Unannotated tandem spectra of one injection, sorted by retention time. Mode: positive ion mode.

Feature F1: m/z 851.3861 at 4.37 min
mzs = [120.0841, 147.0454, 177.0538, 178.0581, 207.0670, 208.0605, 235.1371, 265.1523, 266.1529, 286.0961, 291.1346, 411.1893, 412.1906, 441.2017, 442.2017]
intensities = [5, 11, 100, 9, 8, 10, 17, 39, 4, 4, 12, 20, 12, 16, 12]

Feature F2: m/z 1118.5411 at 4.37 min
mzs = [177.0526, 207.0724, 265.1564, 266.1511, 352.1169, 441.2005, 442.2023, 443.2054]
intensities = [15, 5, 14, 8, 4, 100, 30, 7]

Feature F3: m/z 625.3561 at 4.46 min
mzs = [331.9554, 393.9702, 455.9935, 477.9865, 540.0048, 541.0062, 621.9632, 622.0273, 623.0306]
intensities = [5, 6, 5, 7, 14, 7, 4, 100, 27]

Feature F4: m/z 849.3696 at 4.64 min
mzs = [147.0448, 148.0439, 162.0532, 169.1018, 177.0538, 178.0584, 207.0683, 265.1523, 282.1837, 308.2242, 323.0915, 326.2348, 341.1172, 411.1876, 412.1965, 413.2757, 422.1699, 437.1674, 439.1854, 440.1909, 446.2621, 557.2258, 585.2251, 586.2126, 587.2416, 607.2905, 615.2365, 616.2302]
intensities = [30, 13, 4, 7, 100, 11, 7, 7, 8, 6, 36, 10, 5, 37, 5, 19, 4, 12, 80, 22, 5, 14, 36, 11, 11, 5, 27, 8]

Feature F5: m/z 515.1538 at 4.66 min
mzs = [116.0721, 126.0209, 145.0272, 146.0358, 165.0158, 177.0537, 178.0571, 199.1512, 208.0595, 213.1633, 319.2380, 337.2523, 462.2667]
intensities = [4, 4, 23, 4, 4, 100, 13, 4, 5, 4, 5, 6, 6]

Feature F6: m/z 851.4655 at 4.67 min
mzs = [113.0580, 147.0468, 169.0954, 170.0978, 177.0552, 207.0630, 213.1187, 235.1056, 245.1858, 264.1333, 265.1518, 282.1815, 292.1249, 323.0852, 393.1907, 411.1948, 413.2746, 414.2776, 439.1876, 440.1916, 536.2563, 573.3126, 585.1741, 585.2136, 607.2849, 615.2297, 720.3575, 851.4623]
intensities = [8, 18, 28, 7, 45, 9, 8, 7, 8, 7, 8, 30, 20, 9, 7, 17, 100, 31, 47, 8, 9, 7, 7, 10, 14, 23, 12, 24]

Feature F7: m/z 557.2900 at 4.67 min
mzs = [91.0567, 116.0734, 120.0790, 121.0575, 126.0227, 131.0892, 144.1017, 148.0009, 154.0859, 177.0536, 184.0701, 193.0868, 209.1267, 225.1659, 227.1099, 249.1549, 267.1638, 288.1882, 289.1936, 372.2152, 373.1963, 396.1803, 410.3076, 432.2661, 433.2809, 498.2093, 499.2085, 557.2881]
intensities = [16, 7, 13, 6, 10, 9, 11, 100, 10, 10, 8, 6, 6, 6, 8, 9, 10, 8, 8, 9, 17, 14, 10, 21, 11, 16, 7, 73]

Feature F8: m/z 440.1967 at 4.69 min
mzs = [116.0698, 137.0598, 145.0291, 147.0438, 177.0549, 178.0576, 248.1244, 265.1553, 277.1485, 292.2027, 319.1906, 323.0915, 422.1560]
intensities = [4, 5, 31, 5, 100, 23, 4, 23, 5, 4, 23, 6, 7]

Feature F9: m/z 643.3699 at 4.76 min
mzs = [125.0241, 141.0184, 147.0445, 167.0698, 177.0553, 181.0494, 187.1494, 191.0709, 201.1664, 204.1032, 223.1508, 227.1824, 234.1132, 240.1580, 248.1274, 267.0989, 322.2124, 348.1797, 395.2950, 413.2961, 450.2348, 468.2526, 469.2424, 480.2527, 498.2589, 499.2628, 571.3358, 572.3465]
intensities = [11, 15, 46, 19, 100, 19, 18, 38, 10, 17, 11, 13, 53, 11, 12, 11, 42, 10, 39, 21, 18, 38, 10, 29, 72, 32, 24, 12]

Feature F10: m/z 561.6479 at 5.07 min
mzs = [84.0807, 121.1023, 126.0204, 158.0746, 158.0975, 160.0410, 169.0942, 177.0536, 178.0579, 187.1444, 211.1402, 215.1365, 243.1333, 275.0692, 275.1180, 277.2050, 286.1816, 325.1547, 340.1944, 344.1385, 361.2401, 380.3162, 402.2265, 437.3331, 438.2696, 438.3200, 439.3213, 525.3045]
intensities = [10, 15, 18, 10, 11, 20, 15, 17, 16, 60, 18, 20, 11, 14, 11, 28, 10, 12, 12, 11, 14, 12, 17, 13, 12, 100, 14, 13]

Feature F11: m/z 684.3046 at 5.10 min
mzs = [109.0965, 123.1157, 126.0213, 128.0167, 135.1177, 151.0741, 152.0767, 160.0391, 175.0667, 175.1165, 177.1257, 191.1054, 205.1196, 208.0634, 219.1428, 222.0788, 227.1778, 234.0788, 247.0976, 274.1097, 290.1258, 291.0769, 333.0928, 358.2024, 370.1979, 383.2510, 508.2692, 509.2754]
intensities = [8, 9, 7, 9, 10, 100, 10, 8, 12, 8, 14, 59, 22, 8, 9, 21, 8, 23, 8, 9, 9, 9, 7, 36, 9, 10, 53, 14]

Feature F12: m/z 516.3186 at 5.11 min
mzs = [83.0870, 112.0726, 112.1110, 116.0683, 121.0977, 124.0685, 126.0204, 146.0952, 147.0966, 175.1476, 177.0514, 188.0696, 204.1035, 229.1587, 231.1464, 256.1284, 259.1779, 260.1492, 260.1794, 261.1845, 287.1751, 305.9319, 306.1833, 322.2630, 338.2439, 339.2603, 395.2870]
intensities = [4, 5, 50, 10, 5, 4, 10, 37, 5, 5, 16, 10, 4, 9, 6, 6, 100, 5, 18, 5, 26, 5, 4, 5, 4, 4, 5]

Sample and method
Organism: Mus musculus
Acquired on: maXis
Study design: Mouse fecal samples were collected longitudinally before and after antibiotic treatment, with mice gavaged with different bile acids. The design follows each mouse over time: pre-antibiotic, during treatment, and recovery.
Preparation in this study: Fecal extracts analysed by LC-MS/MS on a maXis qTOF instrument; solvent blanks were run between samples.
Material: feces
Time: week 2, t=0
Treatment: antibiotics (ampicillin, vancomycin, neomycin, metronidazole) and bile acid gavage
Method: maXis qTOF, LC-MS/MS
Title: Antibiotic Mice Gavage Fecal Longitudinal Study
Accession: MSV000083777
